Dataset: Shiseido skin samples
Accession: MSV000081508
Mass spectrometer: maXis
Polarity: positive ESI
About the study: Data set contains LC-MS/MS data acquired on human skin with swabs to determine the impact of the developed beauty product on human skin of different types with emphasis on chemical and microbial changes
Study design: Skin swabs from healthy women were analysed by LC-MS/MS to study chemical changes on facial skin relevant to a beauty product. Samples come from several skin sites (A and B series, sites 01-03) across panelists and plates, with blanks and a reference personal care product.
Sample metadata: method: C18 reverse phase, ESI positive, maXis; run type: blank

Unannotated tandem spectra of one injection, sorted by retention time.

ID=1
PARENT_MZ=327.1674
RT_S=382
peak;Product m/z;I(rel)
1;149.135;278
2;153.089;295
3;199.064;334
4;223.062;436
5;227.065;313
6;247.087;999
7;257.079;373
8;263.083;324
9;275.159;355
10;305.152;341
11;306.172;281
12;312.182;313
13;316.110;289
14;323.114;292

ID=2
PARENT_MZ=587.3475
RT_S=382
peak;Product m/z;I(rel)
1;111.084;320
2;335.192;263
3;351.212;263
4;362.838;314
5;397.227;434
6;399.237;632
7;401.236;323
8;424.747;287
9;426.221;260
10;445.285;369
11;478.227;271
12;584.363;305
13;585.318;401
14;585.374;999

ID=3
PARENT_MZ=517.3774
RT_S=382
peak;Product m/z;I(rel)
1;197.126;141
2;204.096;106
3;289.135;126
4;327.200;120
5;342.891;108
6;348.691;99
7;369.217;115
8;371.732;108
9;372.208;157
10;452.261;101
11;507.502;224
12;515.292;311
13;515.364;930
14;517.383;999

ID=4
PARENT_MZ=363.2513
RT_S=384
peak;Product m/z;I(rel)
1;93.071;95
2;196.111;82
3;229.074;76
4;245.070;96
5;248.111;103
6;255.087;108
7;279.132;77
8;289.134;81
9;291.110;87
10;328.169;84
11;331.669;97
12;351.722;80
13;361.194;127
14;363.249;999

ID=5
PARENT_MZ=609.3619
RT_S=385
peak;Product m/z;I(rel)
1;140.053;201
2;259.170;180
3;263.081;155
4;325.655;156
5;337.251;234
6;383.242;182
7;383.707;175
8;496.300;271
9;591.356;287
10;606.380;240
11;606.419;240
12;607.349;459
13;607.401;366
14;609.360;999

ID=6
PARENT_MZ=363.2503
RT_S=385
peak;Product m/z;I(rel)
1;95.086;95
2;161.139;65
3;187.009;62
4;205.117;71
5;227.063;70
6;230.087;79
7;245.070;65
8;262.143;63
9;263.080;93
10;301.096;76
11;340.185;69
12;361.200;86
13;361.231;146
14;363.253;999

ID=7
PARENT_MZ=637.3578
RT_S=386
peak;Product m/z;I(rel)
1;184.076;492
2;209.115;97
3;241.129;97
4;265.074;91
5;379.251;99
6;383.243;103
7;399.239;106
8;449.246;113
9;465.247;100
10;498.802;97
11;634.416;125
12;635.267;118
13;635.392;194
14;637.357;999

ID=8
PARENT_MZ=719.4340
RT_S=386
peak;Product m/z;I(rel)
1;141.099;123
2;183.108;125
3;227.129;127
4;245.067;122
5;290.192;157
6;395.197;119
7;547.313;146
8;548.810;123
9;561.342;123
10;623.350;131
11;664.371;155
12;716.469;182
13;717.416;434
14;719.429;999

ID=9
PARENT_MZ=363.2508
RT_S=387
peak;Product m/z;I(rel)
1;99.080;66
2;159.129;66
3;235.084;118
4;264.144;72
5;269.146;72
6;278.181;74
7;292.145;76
8;293.213;66
9;299.358;71
10;340.162;96
11;355.201;90
12;356.688;91
13;361.238;133
14;363.251;999

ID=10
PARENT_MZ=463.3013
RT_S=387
peak;Product m/z;I(rel)
1;97.099;83
2;101.069;85
3;157.122;109
4;247.082;97
5;251.241;102
6;313.114;120
7;336.190;104
8;402.181;140
9;417.258;128
10;425.270;85
11;441.758;84
12;461.287;424
13;461.371;108
14;463.300;999

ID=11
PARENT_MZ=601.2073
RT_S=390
peak;Product m/z;I(rel)
1;207.100;33
2;233.079;54
3;277.153;32
4;380.237;33
5;381.098;146
6;382.097;53
7;399.229;35
8;401.269;32
9;425.267;37
10;479.170;71
11;584.428;33
12;598.367;34
13;599.364;96
14;601.204;999

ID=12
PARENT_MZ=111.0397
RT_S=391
peak;Product m/z;I(rel)
1;74.976;221
2;88.024;999
3;90.008;330
4;96.014;319
5;97.029;250

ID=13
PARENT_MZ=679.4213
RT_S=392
peak;Product m/z;I(rel)
1;152.047;63
2;169.088;67
3;177.129;79
4;184.073;106
5;293.207;68
6;316.188;71
7;347.225;72
8;491.305;98
9;493.326;81
10;507.364;70
11;578.368;85
12;597.359;67
13;677.409;371
14;679.419;999

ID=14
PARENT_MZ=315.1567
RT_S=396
peak;Product m/z;I(rel)
1;123.078;84
2;165.027;82
3;177.002;62
4;177.162;104
5;200.115;75
6;214.129;64
7;223.205;84
8;233.076;77
9;245.077;320
10;247.083;119
11;257.147;69
12;304.163;63
13;305.098;80
14;315.156;999

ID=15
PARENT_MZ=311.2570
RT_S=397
peak;Product m/z;I(rel)
1;222.090;47
2;223.933;87
3;227.124;87
4;229.076;57
5;235.154;68
6;243.865;62
7;247.083;64
8;260.908;56
9;263.077;54
10;271.093;99
11;293.175;41
12;293.964;41
13;300.923;76
14;311.255;999

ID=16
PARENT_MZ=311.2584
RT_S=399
peak;Product m/z;I(rel)
1;109.101;76
2;110.105;66
3;174.071;74
4;179.002;63
5;211.124;81
6;212.922;60
7;233.240;102
8;257.154;69
9;258.085;58
10;290.162;90
11;292.896;63
12;308.900;74
13;309.200;113
14;311.257;999

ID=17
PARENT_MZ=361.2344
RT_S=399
peak;Product m/z;I(rel)
1;162.130;166
2;171.979;158
3;211.103;235
4;213.080;212
5;245.066;212
6;249.111;168
7;262.150;310
8;263.076;293
9;263.182;177
10;267.156;239
11;291.134;166
12;324.221;166
13;354.694;220
14;361.238;999

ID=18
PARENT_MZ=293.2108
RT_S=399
peak;Product m/z;I(rel)
1;99.090;882
2;149.024;743
3;179.038;503
4;184.104;999
5;186.098;542
6;191.136;658
7;219.097;511
8;224.169;527
9;229.076;542
10;244.906;658
11;261.043;735
12;261.100;503
13;266.963;588
14;283.168;704

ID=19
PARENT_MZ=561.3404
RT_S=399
peak;Product m/z;I(rel)
1;135.118;99
2;155.104;211
3;175.114;189
4;193.134;118
5;243.140;123
6;269.185;101
7;321.169;97
8;335.112;127
9;558.368;110
10;558.410;349
11;559.325;564
12;559.362;462
13;559.396;305
14;561.338;999

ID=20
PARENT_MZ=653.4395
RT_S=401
peak;Product m/z;I(rel)
1;234.101;38
2;325.197;115
3;353.250;37
4;355.286;38
5;371.149;37
6;445.251;38
7;460.245;43
8;493.318;43
9;637.407;64
10;637.445;38
11;650.366;55
12;651.388;138
13;651.420;141
14;653.435;999

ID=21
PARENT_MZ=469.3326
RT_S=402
peak;Product m/z;I(rel)
1;151.107;203
2;177.130;206
3;203.176;194
4;249.107;304
5;265.164;231
6;267.863;243
7;317.146;215
8;368.050;220
9;409.327;209
10;411.286;270
11;451.319;355
12;453.336;266
13;467.293;197
14;469.328;999

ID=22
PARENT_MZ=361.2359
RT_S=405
peak;Product m/z;I(rel)
1;91.057;34
2;105.069;34
3;125.097;39
4;189.049;32
5;209.885;31
6;247.078;40
7;247.098;34
8;251.139;36
9;291.161;34
10;315.193;118
11;340.706;46
12;341.220;38
13;346.702;38
14;361.233;999

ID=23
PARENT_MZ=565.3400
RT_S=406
peak;Product m/z;I(rel)
1;249.111;76
2;249.151;139
3;255.087;77
4;290.140;70
5;371.241;75
6;377.228;127
7;393.230;163
8;420.148;70
9;421.213;167
10;505.819;70
11;562.331;128
12;562.417;73
13;563.353;508
14;565.333;999

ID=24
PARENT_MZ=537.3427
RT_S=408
peak;Product m/z;I(rel)
1;95.090;70
2;119.085;76
3;167.110;70
4;181.096;109
5;249.149;93
6;335.216;82
7;351.181;84
8;365.232;74
9;383.179;78
10;412.868;98
11;463.316;74
12;501.261;73
13;535.360;339
14;537.342;999

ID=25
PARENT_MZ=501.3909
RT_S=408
peak;Product m/z;I(rel)
1;97.030;50
2;200.080;57
3;209.149;56
4;340.820;52
5;357.244;52
6;375.211;49
7;420.208;69
8;485.320;51
9;498.331;72
10;498.358;99
11;499.222;60
12;499.307;60
13;499.375;999
14;501.389;903

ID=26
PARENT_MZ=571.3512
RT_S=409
peak;Product m/z;I(rel)
1;165.091;287
2;189.114;237
3;227.127;414
4;251.152;211
5;351.186;228
6;381.229;397
7;383.247;390
8;399.237;999
9;400.244;269
10;553.329;336
11;554.347;340
12;568.331;237
13;569.323;348
14;569.370;588

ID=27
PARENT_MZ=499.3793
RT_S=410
peak;Product m/z;I(rel)
1;109.111;69
2;191.096;105
3;245.068;90
4;249.102;77
5;251.134;77
6;252.151;92
7;267.120;77
8;326.084;74
9;341.234;84
10;453.326;80
11;470.934;73
12;497.317;115
13;497.360;272
14;499.373;999

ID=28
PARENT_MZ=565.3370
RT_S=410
peak;Product m/z;I(rel)
1;109.101;264
2;233.073;203
3;365.234;219
4;367.142;219
5;392.216;215
6;424.659;223
7;440.221;211
8;445.234;211
9;480.782;215
10;546.386;242
11;550.270;203
12;562.409;434
13;563.363;889
14;565.332;999

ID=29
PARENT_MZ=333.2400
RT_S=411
peak;Product m/z;I(rel)
1;107.088;109
2;109.102;98
3;153.004;79
4;153.094;81
5;218.076;75
6;231.065;107
7;255.069;83
8;257.118;109
9;294.113;78
10;314.687;76
11;329.681;78
12;331.221;92
13;331.305;76
14;333.238;999

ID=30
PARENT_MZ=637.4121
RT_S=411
peak;Product m/z;I(rel)
1;209.115;104
2;307.844;99
3;313.215;91
4;335.182;94
5;412.214;111
6;423.227;91
7;435.324;94
8;449.325;140
9;463.263;121
10;484.762;98
11;626.871;102
12;634.419;215
13;635.414;273
14;637.404;999

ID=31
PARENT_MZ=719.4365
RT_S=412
peak;Product m/z;I(rel)
1;83.049;85
2;333.202;89
3;401.222;111
4;519.280;88
5;531.340;88
6;548.785;103
7;568.921;86
8;603.394;89
9;675.360;132
10;715.443;123
11;716.446;159
12;717.372;195
13;717.427;685
14;719.437;999

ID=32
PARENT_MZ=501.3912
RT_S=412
peak;Product m/z;I(rel)
1;141.097;81
2;183.141;69
3;271.110;72
4;331.234;69
5;387.202;70
6;409.213;83
7;423.322;69
8;428.123;74
9;473.094;73
10;474.299;79
11;490.336;99
12;499.305;122
13;499.373;415
14;501.386;999

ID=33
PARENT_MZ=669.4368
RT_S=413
peak;Product m/z;I(rel)
1;107.085;97
2;145.103;94
3;249.150;82
4;267.129;93
5;369.193;85
6;493.330;202
7;509.324;101
8;565.349;197
9;579.385;131
10;580.386;85
11;609.418;83
12;666.447;95
13;667.415;392
14;669.436;999

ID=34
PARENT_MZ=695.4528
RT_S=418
peak;Product m/z;I(rel)
1;285.103;174
2;305.143;175
3;309.176;158
4;385.238;198
5;392.202;158
6;399.242;216
7;460.790;213
8;507.303;193
9;523.329;246
10;549.252;160
11;677.444;295
12;692.437;170
13;693.451;592
14;695.452;999

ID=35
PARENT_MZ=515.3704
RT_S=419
peak;Product m/z;I(rel)
1;107.086;189
2;135.117;142
3;189.115;181
4;203.078;137
5;221.121;137
6;262.133;161
7;343.238;184
8;403.194;151
9;428.383;140
10;431.221;145
11;485.795;161
12;503.264;139
13;512.349;208
14;513.353;999

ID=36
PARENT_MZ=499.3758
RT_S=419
peak;Product m/z;I(rel)
1;133.101;34
2;191.107;61
3;211.061;62
4;287.147;46
5;313.701;34
6;345.133;42
7;405.228;40
8;425.240;34
9;438.295;35
10;479.409;37
11;484.948;35
12;497.322;140
13;497.356;163
14;499.373;999

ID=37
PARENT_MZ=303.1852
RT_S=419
peak;Product m/z;I(rel)
1;89.025;217
2;107.090;185
3;145.091;132
4;150.079;208
5;153.048;218
6;160.076;152
7;169.118;218
8;193.031;141
9;215.064;137
10;235.877;141
11;243.058;134
12;268.168;220
13;285.176;370
14;303.185;999

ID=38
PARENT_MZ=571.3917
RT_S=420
peak;Product m/z;I(rel)
1;109.099;100
2;267.167;78
3;267.216;89
4;273.212;77
5;317.121;79
6;317.210;95
7;333.165;77
8;473.256;76
9;476.780;78
10;513.354;76
11;568.373;158
12;569.339;300
13;569.374;231
14;571.395;999

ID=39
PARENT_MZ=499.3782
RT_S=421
peak;Product m/z;I(rel)
1;95.048;45
2;173.056;43
3;207.105;41
4;239.171;47
5;247.104;42
6;251.199;41
7;279.153;54
8;329.215;55
9;331.159;45
10;415.200;48
11;482.276;56
12;497.326;210
13;497.359;312
14;499.376;999

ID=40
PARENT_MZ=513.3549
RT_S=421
peak;Product m/z;I(rel)
1;95.086;95
2;97.028;96
3;109.064;87
4;153.054;87
5;341.178;99
6;363.160;109
7;397.272;255
8;405.185;113
9;427.271;101
10;455.321;122
11;499.459;84
12;511.337;309
13;511.371;289
14;513.358;999

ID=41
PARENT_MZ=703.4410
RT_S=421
peak;Product m/z;I(rel)
1;99.048;108
2;247.098;89
3;249.941;82
4;250.109;117
5;377.232;101
6;391.234;106
7;505.368;87
8;578.306;86
9;631.376;81
10;689.472;159
11;700.444;117
12;701.418;397
13;701.476;287
14;703.443;999

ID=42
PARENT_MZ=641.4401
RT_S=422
peak;Product m/z;I(rel)
1;155.138;178
2;199.147;170
3;313.232;169
4;368.184;243
5;433.326;193
6;453.316;302
7;511.332;219
8;607.611;182
9;609.374;176
10;623.426;394
11;624.431;249
12;638.394;590
13;639.419;782
14;641.447;999

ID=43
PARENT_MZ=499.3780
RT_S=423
peak;Product m/z;I(rel)
1;239.174;73
2;339.236;105
3;366.213;139
4;367.186;133
5;369.220;74
6;386.992;127
7;462.121;74
8;471.225;79
9;486.200;92
10;496.354;119
11;496.805;116
12;497.268;123
13;497.355;303
14;499.375;999

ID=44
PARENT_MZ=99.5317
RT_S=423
peak;Product m/z;I(rel)
1;79.018;170
2;88.023;999
3;91.950;59
4;97.029;961

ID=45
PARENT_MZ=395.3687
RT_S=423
peak;Product m/z;I(rel)
1;83.085;102
2;85.066;65
3;105.068;78
4;145.102;74
5;159.116;116
6;201.167;77
7;229.141;70
8;245.073;116
9;264.082;75
10;269.234;67
11;285.913;79
12;318.146;73
13;393.212;71
14;395.367;999

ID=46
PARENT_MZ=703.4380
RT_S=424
peak;Product m/z;I(rel)
1;153.088;125
2;187.108;117
3;227.131;118
4;328.086;93
5;333.162;95
6;383.187;133
7;391.239;93
8;513.369;117
9;547.357;111
10;700.416;99
11;700.462;111
12;701.420;287
13;701.471;449
14;703.440;999

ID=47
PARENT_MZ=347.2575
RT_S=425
peak;Product m/z;I(rel)
1;133.118;102
2;137.095;76
3;142.024;72
4;203.062;170
5;229.154;77
6;235.117;92
7;242.202;89
8;263.085;90
9;311.678;82
10;325.740;78
11;328.910;75
12;335.219;74
13;337.697;86
14;347.256;999

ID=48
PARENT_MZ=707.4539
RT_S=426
peak;Product m/z;I(rel)
1;249.150;196
2;293.212;218
3;335.188;141
4;349.171;192
5;423.352;142
6;431.237;137
7;484.287;152
8;519.335;141
9;533.356;131
10;689.439;176
11;703.425;222
12;704.442;403
13;704.905;155
14;705.440;999

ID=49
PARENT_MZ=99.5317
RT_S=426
peak;Product m/z;I(rel)
1;87.004;286
2;88.020;784
3;90.526;561
4;97.027;367
5;99.532;999

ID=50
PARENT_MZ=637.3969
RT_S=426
peak;Product m/z;I(rel)
1;167.109;40
2;245.073;50
3;327.203;39
4;363.256;53
5;373.167;54
6;391.214;39
7;452.359;45
8;465.291;42
9;466.286;91
10;504.747;38
11;512.836;40
12;634.427;85
13;635.418;277
14;637.395;999

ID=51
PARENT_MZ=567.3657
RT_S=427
peak;Product m/z;I(rel)
1;133.063;166
2;141.122;160
3;143.111;183
4;191.108;318
5;193.125;168
6;196.046;165
7;235.096;157
8;355.262;177
9;373.140;180
10;395.289;168
11;404.749;164
12;565.363;694
13;565.416;275
14;567.364;999

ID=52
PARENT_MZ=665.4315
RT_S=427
peak;Product m/z;I(rel)
1;177.170;122
2;184.075;131
3;195.098;102
4;274.122;91
5;324.253;102
6;369.226;116
7;454.218;88
8;493.328;123
9;504.243;91
10;621.356;100
11;651.451;89
12;662.396;122
13;663.433;538
14;665.433;999

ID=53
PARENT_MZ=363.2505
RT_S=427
peak;Product m/z;I(rel)
1;197.046;500
2;216.131;711
3;245.072;596
4;259.086;701
5;263.083;772
6;281.101;636
7;294.167;636
8;305.102;560
9;312.172;510
10;321.231;510
11;350.191;535
12;361.233;550
13;361.281;570
14;363.249;999

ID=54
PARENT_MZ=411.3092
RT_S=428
peak;Product m/z;I(rel)
1;95.083;143
2;125.099;108
3;137.136;120
4;149.094;139
5;172.956;109
6;211.062;108
7;223.099;105
8;302.033;132
9;329.172;119
10;337.260;111
11;376.200;116
12;390.224;117
13;401.970;124
14;411.304;999

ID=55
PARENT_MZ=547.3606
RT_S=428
peak;Product m/z;I(rel)
1;107.088;88
2;151.075;90
3;229.144;88
4;233.113;107
5;235.076;96
6;247.093;88
7;268.174;114
8;349.191;143
9;385.218;95
10;401.222;118
11;527.387;93
12;545.337;224
13;545.414;164
14;547.359;999

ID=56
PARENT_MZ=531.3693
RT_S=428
peak;Product m/z;I(rel)
1;149.057;74
2;277.218;269
3;278.131;74
4;289.168;79
5;305.103;85
6;321.121;74
7;345.681;77
8;357.215;94
9;368.203;75
10;498.487;111
11;513.363;117
12;524.564;75
13;529.347;519
14;531.367;999

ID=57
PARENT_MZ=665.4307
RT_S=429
peak;Product m/z;I(rel)
1;124.993;48
2;193.120;65
3;233.100;50
4;247.086;48
5;293.211;60
6;479.277;52
7;493.321;65
8;549.350;67
9;576.340;52
10;647.428;50
11;649.405;61
12;662.884;49
13;663.415;426
14;665.437;999

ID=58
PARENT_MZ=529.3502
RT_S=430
peak;Product m/z;I(rel)
1;201.162;178
2;233.115;137
3;235.131;271
4;271.210;141
5;319.219;223
6;369.219;206
7;371.205;143
8;443.168;146
9;443.293;160
10;467.346;169
11;513.361;190
12;527.341;326
13;527.376;274
14;529.350;999

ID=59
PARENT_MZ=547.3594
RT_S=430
peak;Product m/z;I(rel)
1;195.103;60
2;217.198;77
3;229.125;56
4;233.110;72
5;267.094;60
6;337.230;54
7;381.216;81
8;411.249;73
9;440.192;54
10;473.250;72
11;544.373;70
12;545.347;196
13;545.409;239
14;547.357;999

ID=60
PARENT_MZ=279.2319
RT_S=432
peak;Product m/z;I(rel)
1;91.054;459
2;109.102;641
3;109.120;587
4;135.080;648
5;151.146;709
6;175.028;999
7;219.218;783
8;238.140;689
9;251.115;668
10;251.162;445
11;252.943;425
12;258.173;547
13;261.219;776
14;270.109;459

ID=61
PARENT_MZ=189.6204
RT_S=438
peak;Product m/z;I(rel)
1;93.068;172
2;95.088;236
3;97.104;145
4;119.084;379
5;165.166;99
6;175.166;116
7;176.049;132
8;178.110;999
9;178.877;74
10;182.885;48
11;187.116;285
12;187.195;168

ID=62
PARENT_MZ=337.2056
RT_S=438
peak;Product m/z;I(rel)
1;165.162;31
2;167.037;31
3;175.079;31
4;181.085;22
5;191.188;22
6;216.069;32
7;248.158;23
8;255.105;23
9;259.123;28
10;292.157;26
11;319.194;109
12;319.268;33
13;331.223;23
14;337.204;999

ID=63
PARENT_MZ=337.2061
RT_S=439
peak;Product m/z;I(rel)
1;153.163;49
2;177.012;45
3;185.012;42
4;191.005;47
5;199.154;44
6;253.084;55
7;303.196;42
8;319.192;356
9;319.289;50
10;320.146;85
11;320.197;111
12;321.217;60
13;335.218;77
14;337.203;999

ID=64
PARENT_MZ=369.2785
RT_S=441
peak;Product m/z;I(rel)
1;81.071;65
2;91.062;60
3;95.049;94
4;189.122;55
5;241.082;55
6;247.087;159
7;263.079;113
8;264.161;58
9;311.162;57
10;311.696;60
11;321.206;58
12;322.191;68
13;336.192;65
14;369.276;999

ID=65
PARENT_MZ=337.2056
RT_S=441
peak;Product m/z;I(rel)
1;135.077;200
2;137.129;213
3;145.102;200
4;159.000;316
5;165.004;254
6;189.002;272
7;195.012;216
8;223.105;222
9;254.031;254
10;256.164;357
11;295.129;341
12;320.284;247
13;335.221;257
14;337.210;999

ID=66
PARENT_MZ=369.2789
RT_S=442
peak;Product m/z;I(rel)
1;133.101;114
2;158.082;129
3;251.130;129
4;263.084;221
5;280.927;134
6;291.079;126
7;291.272;114
8;310.284;119
9;340.719;144
10;347.194;305
11;355.112;118
12;356.697;150
13;367.286;122
14;369.277;999

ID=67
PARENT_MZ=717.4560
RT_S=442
peak;Product m/z;I(rel)
1;227.133;88
2;237.116;71
3;298.129;104
4;335.221;64
5;405.224;101
6;435.200;67
7;546.346;104
8;559.320;74
9;567.376;63
10;698.394;69
11;710.924;67
12;714.415;115
13;715.454;448
14;717.450;999

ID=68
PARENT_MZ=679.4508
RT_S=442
peak;Product m/z;I(rel)
1;189.113;173
2;227.126;211
3;259.199;157
4;371.254;171
5;417.198;167
6;439.306;166
7;507.354;178
8;515.412;161
9;633.406;171
10;661.415;171
11;661.460;145
12;676.445;224
13;677.431;875
14;677.460;999

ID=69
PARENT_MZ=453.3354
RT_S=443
peak;Product m/z;I(rel)
1;95.078;47
2;109.099;83
3;223.138;57
4;233.174;51
5;245.066;76
6;255.203;51
7;293.862;52
8;367.175;61
9;395.291;89
10;436.198;47
11;442.233;55
12;451.231;56
13;451.333;152
14;453.332;999

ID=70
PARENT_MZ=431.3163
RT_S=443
peak;Product m/z;I(rel)
1;97.098;184
2;109.102;116
3;263.119;100
4;267.158;104
5;277.113;102
6;295.160;101
7;342.208;107
8;382.225;95
9;394.239;106
10;413.381;102
11;423.751;103
12;429.252;97
13;429.307;306
14;431.311;999

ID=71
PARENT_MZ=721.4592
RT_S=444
peak;Product m/z;I(rel)
1;199.104;86
2;207.104;80
3;232.104;82
4;249.111;140
5;263.123;73
6;337.229;75
7;403.203;81
8;403.271;82
9;494.260;81
10;712.410;73
11;718.453;111
12;719.469;443
13;719.544;90
14;721.455;999

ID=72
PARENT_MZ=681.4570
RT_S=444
peak;Product m/z;I(rel)
1;111.077;97
2;125.098;113
3;260.137;99
4;343.180;119
5;369.252;110
6;411.207;98
7;473.285;104
8;491.339;102
9;507.357;103
10;515.299;126
11;563.785;97
12;678.471;243
13;679.444;999
14;681.448;861

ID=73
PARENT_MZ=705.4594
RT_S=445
peak;Product m/z;I(rel)
1;223.126;102
2;246.145;105
3;275.190;114
4;309.136;115
5;347.185;102
6;353.197;104
7;391.211;103
8;405.218;119
9;437.183;114
10;545.385;128
11;688.453;102
12;702.468;194
13;703.443;765
14;705.450;999

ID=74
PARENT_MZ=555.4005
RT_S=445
peak;Product m/z;I(rel)
1;93.071;69
2;247.172;66
3;253.074;66
4;267.140;80
5;305.695;75
6;367.191;69
7;383.253;102
8;385.220;68
9;429.860;76
10;552.366;137
11;553.313;93
12;553.378;378
13;553.476;72
14;555.396;999

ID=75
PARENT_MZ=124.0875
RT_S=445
peak;Product m/z;I(rel)
1;97.063;122
2;124.086;999

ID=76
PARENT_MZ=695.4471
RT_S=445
peak;Product m/z;I(rel)
1;181.128;100
2;189.173;99
3;227.122;167
4;285.106;111
5;455.345;100
6;521.334;105
7;524.369;100
8;581.422;139
9;646.394;139
10;667.406;100
11;679.445;124
12;691.427;178
13;692.446;146
14;693.448;999

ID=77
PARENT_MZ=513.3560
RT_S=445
peak;Product m/z;I(rel)
1;85.064;239
2;148.086;212
3;149.095;235
4;165.088;390
5;241.069;247
6;275.122;273
7;293.210;257
8;384.729;230
9;397.283;212
10;447.850;226
11;481.332;324
12;511.344;999
13;511.392;241
14;513.355;951

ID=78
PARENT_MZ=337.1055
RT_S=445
peak;Product m/z;I(rel)
1;153.065;220
2;167.109;205
3;175.158;170
4;237.185;226
5;243.055;226
6;267.096;151
7;267.131;176
8;269.016;240
9;271.091;176
10;290.901;155
11;317.212;185
12;335.157;158
13;335.223;139
14;337.104;999

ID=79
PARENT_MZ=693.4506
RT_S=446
peak;Product m/z;I(rel)
1;93.075;124
2;195.115;134
3;227.123;289
4;228.139;154
5;363.225;124
6;369.173;131
7;421.269;157
8;439.250;143
9;565.405;129
10;621.395;127
11;647.349;129
12;673.434;117
13;691.445;826
14;693.448;999

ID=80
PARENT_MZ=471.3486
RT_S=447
peak;Product m/z;I(rel)
1;131.088;60
2;147.116;58
3;221.111;53
4;255.059;59
5;302.175;67
6;309.271;60
7;318.189;66
8;324.660;55
9;362.166;59
10;371.221;57
11;376.217;56
12;387.175;54
13;469.278;74
14;471.344;999

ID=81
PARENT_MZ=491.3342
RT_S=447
peak;Product m/z;I(rel)
1;155.034;183
2;193.118;249
3;288.923;192
4;314.260;208
5;317.210;185
6;367.180;185
7;388.192;204
8;394.265;204
9;469.218;173
10;473.324;295
11;474.363;220
12;489.284;179
13;489.332;830
14;491.333;999

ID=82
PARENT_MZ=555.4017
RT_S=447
peak;Product m/z;I(rel)
1;179.073;88
2;259.124;128
3;261.149;143
4;313.274;94
5;372.196;82
6;384.187;76
7;385.254;80
8;447.281;80
9;455.296;75
10;495.333;102
11;509.815;84
12;539.394;81
13;553.399;200
14;555.406;999

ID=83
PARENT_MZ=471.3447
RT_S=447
peak;Product m/z;I(rel)
1;95.045;123
2;111.040;87
3;165.007;106
4;177.087;92
5;241.114;96
6;266.151;86
7;290.693;96
8;319.222;110
9;368.185;87
10;413.391;92
11;421.199;94
12;436.250;85
13;469.332;132
14;471.345;999

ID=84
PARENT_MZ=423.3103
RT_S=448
peak;Product m/z;I(rel)
1;113.136;50
2;145.105;50
3;172.062;50
4;177.174;57
5;191.144;54
6;201.093;57
7;207.213;49
8;217.201;49
9;252.131;59
10;337.180;65
11;402.172;60
12;421.286;116
13;421.743;48
14;423.308;999

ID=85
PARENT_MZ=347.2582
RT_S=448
peak;Product m/z;I(rel)
1;181.051;69
2;213.048;44
3;227.095;48
4;231.081;69
5;231.174;53
6;233.070;40
7;240.261;81
8;244.121;78
9;261.102;75
10;263.078;65
11;281.090;62
12;307.120;48
13;337.710;78
14;347.256;999

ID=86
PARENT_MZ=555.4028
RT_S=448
peak;Product m/z;I(rel)
1;127.094;83
2;213.086;69
3;265.140;80
4;287.189;91
5;301.161;91
6;359.239;73
7;374.030;75
8;381.222;65
9;394.235;69
10;458.803;73
11;488.850;79
12;552.395;100
13;553.387;374
14;555.404;999

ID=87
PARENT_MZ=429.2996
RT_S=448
peak;Product m/z;I(rel)
1;93.073;106
2;107.079;104
3;173.080;108
4;247.088;120
5;262.187;94
6;267.207;95
7;319.224;155
8;323.193;105
9;341.894;99
10;368.203;108
11;399.245;101
12;405.201;99
13;420.263;145
14;429.298;999

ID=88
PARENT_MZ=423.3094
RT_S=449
peak;Product m/z;I(rel)
1;95.091;89
2;105.078;74
3;133.143;63
4;229.160;56
5;252.081;85
6;267.092;106
7;341.229;77
8;349.231;64
9;377.714;57
10;407.341;59
11;412.271;57
12;421.243;74
13;421.332;61
14;423.311;999

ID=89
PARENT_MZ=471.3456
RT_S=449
peak;Product m/z;I(rel)
1;149.060;56
2;159.066;49
3;193.118;47
4;195.097;49
5;216.072;50
6;271.247;47
7;298.199;54
8;343.151;61
9;343.188;65
10;385.237;51
11;389.183;64
12;437.370;57
13;469.335;244
14;471.347;999

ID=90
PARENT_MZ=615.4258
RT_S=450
peak;Product m/z;I(rel)
1;100.078;162
2;119.083;148
3;133.100;132
4;138.140;138
5;161.105;150
6;260.214;168
7;317.174;796
8;318.178;276
9;319.186;476
10;450.222;133
11;459.274;139
12;581.434;133
13;613.411;879
14;615.418;999

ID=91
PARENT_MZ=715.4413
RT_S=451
peak;Product m/z;I(rel)
1;137.097;84
2;227.127;121
3;375.215;83
4;397.214;84
5;401.229;71
6;416.206;89
7;417.220;86
8;419.233;70
9;543.322;76
10;695.472;77
11;712.543;103
12;713.422;261
13;713.460;311
14;715.437;999
